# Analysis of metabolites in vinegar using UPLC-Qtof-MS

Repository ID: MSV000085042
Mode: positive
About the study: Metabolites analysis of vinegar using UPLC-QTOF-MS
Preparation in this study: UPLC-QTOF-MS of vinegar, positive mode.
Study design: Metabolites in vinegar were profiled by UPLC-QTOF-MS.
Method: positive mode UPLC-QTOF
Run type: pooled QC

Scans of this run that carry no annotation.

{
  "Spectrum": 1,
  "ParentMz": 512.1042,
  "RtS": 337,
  "peak_list": [[311.011, 100.0], [266.098, 4.3], [229.006, 37.6], [184.094, 83.2], [147.004, 23.3], [128.953, 3.8], [125.021, 9.3]]
}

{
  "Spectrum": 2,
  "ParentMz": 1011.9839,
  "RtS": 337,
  "peak_list": [[433.005, 12.8], [351.003, 5.8], [268.999, 100.0], [186.995, 14.6], [104.991, 3.2]]
}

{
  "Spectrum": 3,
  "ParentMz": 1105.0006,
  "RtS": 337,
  "peak_list": [[1089.055, 3.9], [1089.018, 3.3], [1044.812, 3.5], [1030.982, 7.8], [1007.982, 4.1], [1007.028, 33.7], [949.030, 6.2], [940.989, 4.4], [926.016, 4.0], [925.029, 75.8], [843.026, 100.0], [762.031, 3.6], [761.022, 88.4], [679.017, 52.7], [597.018, 38.8], [515.006, 39.3], [433.002, 16.8], [268.997, 12.7]]
}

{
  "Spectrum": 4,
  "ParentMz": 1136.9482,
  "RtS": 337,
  "peak_list": [[1136.958, 38.7], [1096.463, 7.2], [1095.960, 19.8], [1055.460, 14.6], [1054.960, 100.0], [1030.996, 14.8], [1014.459, 12.4], [1013.957, 28.8], [973.458, 4.8], [972.955, 86.6], [948.990, 22.1], [931.956, 6.6], [890.950, 27.2], [866.986, 12.5], [808.945, 10.5], [784.972, 5.5], [726.937, 4.7], [269.000, 7.8]]
}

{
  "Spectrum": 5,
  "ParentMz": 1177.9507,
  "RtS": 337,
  "peak_list": [[1171.038, 13.4], [1137.485, 10.6], [1137.458, 16.5], [1136.963, 61.6], [1096.459, 47.3], [1095.960, 100.0], [1089.020, 20.9], [1055.466, 29.5], [1054.954, 73.2], [1014.464, 17.1], [1013.958, 51.3], [1007.029, 77.0], [972.955, 15.4], [925.024, 34.9], [843.023, 96.5], [761.015, 17.9], [679.008, 17.6], [515.006, 12.2]]
}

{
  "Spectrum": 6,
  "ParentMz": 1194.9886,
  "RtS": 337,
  "peak_list": [[1114.011, 3.9], [1113.003, 60.7], [1095.962, 4.6], [1054.958, 4.6], [1030.995, 100.0], [948.991, 44.4], [866.985, 24.5], [784.979, 6.1], [679.017, 4.2], [597.009, 3.2], [515.011, 13.4], [433.008, 5.7], [268.996, 3.3]]
}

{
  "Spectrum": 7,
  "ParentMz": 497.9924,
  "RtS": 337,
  "peak_list": [[480.931, 21.2], [456.980, 3.9], [398.926, 28.6], [374.960, 9.1], [316.922, 88.3], [292.961, 88.5], [268.998, 9.6], [251.947, 3.9], [250.947, 6.7], [234.918, 9.5], [186.994, 24.8], [128.952, 100.0], [104.991, 22.1]]
}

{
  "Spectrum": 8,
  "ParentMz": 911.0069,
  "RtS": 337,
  "peak_list": [[679.017, 4.3], [597.023, 9.6], [582.999, 4.2], [515.014, 75.0], [500.992, 3.5], [433.008, 100.0], [351.004, 12.1], [269.000, 53.6], [186.994, 4.3]]
}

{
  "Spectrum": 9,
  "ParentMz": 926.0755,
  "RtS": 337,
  "peak_list": [[844.021, 12.7], [843.026, 6.3], [762.020, 24.8], [761.020, 11.0], [681.014, 4.4], [680.021, 66.6], [679.019, 25.0], [598.018, 86.9], [597.012, 52.5], [516.014, 99.4], [515.010, 100.0], [434.010, 30.1], [433.007, 42.5], [351.004, 3.1], [270.001, 4.9], [269.000, 16.0]]
}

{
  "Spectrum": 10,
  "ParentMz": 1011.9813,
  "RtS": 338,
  "peak_list": [[932.464, 6.1], [931.950, 10.7], [844.010, 17.0], [762.028, 29.5], [761.025, 6.4], [680.040, 9.6], [680.017, 28.3], [679.035, 13.0], [679.009, 14.8], [598.013, 63.3], [597.018, 26.7], [517.006, 5.7], [516.017, 71.7], [515.005, 100.0], [434.004, 30.2], [433.005, 44.8], [351.000, 6.2], [268.999, 46.0]]
}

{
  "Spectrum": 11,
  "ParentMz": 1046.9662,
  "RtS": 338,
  "peak_list": [[1025.921, 8.0], [1014.481, 10.6], [1014.451, 15.9], [986.981, 20.9], [956.917, 7.7], [891.492, 9.9], [882.970, 14.8], [761.021, 9.2], [679.003, 10.8], [597.014, 11.2], [596.995, 8.1], [515.010, 68.6], [501.008, 9.3], [434.016, 12.1], [433.030, 8.7], [433.010, 32.1], [268.997, 100.0], [186.994, 21.6]]
}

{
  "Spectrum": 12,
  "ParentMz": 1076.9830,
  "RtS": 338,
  "peak_list": [[1031.001, 24.7], [994.992, 20.2], [953.962, 27.7], [949.009, 19.7], [925.027, 23.4], [913.002, 29.1], [871.969, 15.1], [867.005, 22.6], [843.038, 52.1], [761.026, 15.9], [679.045, 18.4], [679.006, 55.1], [597.016, 50.1], [515.016, 75.6], [433.008, 100.0], [351.004, 19.2], [268.998, 50.6], [186.993, 23.7]]
}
